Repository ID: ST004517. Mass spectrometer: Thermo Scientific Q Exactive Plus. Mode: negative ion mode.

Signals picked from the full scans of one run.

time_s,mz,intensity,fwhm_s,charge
728,449.162,1.5e5,4,-
728,185.950,1.4e5,23,-
729,463.307,5.7e5,3,1
729,513.253,5.1e5,4,1
729,223.134,3.9e5,3,-
729,535.364,2.9e5,3,1
729,285.207,2.8e5,3,-
729,571.295,1.5e5,4,1
729,397.260,1.4e5,37,-
729,253.145,1.4e5,5,-
730,368.190,1.5e5,3,-
730,393.229,4.2e5,3,1
730,267.160,2.4e5,3,-
730,539.269,1.1e5,7,-
730,491.209,1.0e5,3,-
731,422.313,3.0e5,3,-
731,537.216,2.9e5,3,-
731,459.273,2.7e5,3,-
731,501.253,1.6e5,5,-
731,389.270,1.3e5,3,1
731,295.116,1.2e5,2,-
731,550.339,9.4e4,7,-
731,1113.571,1.2e5,3,-
732,311.187,7.3e5,3,-
732,657.332,4.9e5,4,1
732,335.150,4.6e5,3,-
732,553.320,1.8e5,6,-
732,528.318,1.1e5,3,-
733,353.083,9.7e5,3,1
733,442.072,8.3e5,3,-
733,859.680,5.0e5,2,1
733,799.596,5.0e5,4,1
733,464.093,4.7e5,3,-
733,467.301,4.4e5,12,-
733,313.072,3.8e5,3,-
733,743.474,3.1e5,3,1
733,438.099,2.6e5,2,-
733,187.134,2.1e5,2,-
733,413.255,2.0e5,8,-
733,466.308,1.9e5,35,-
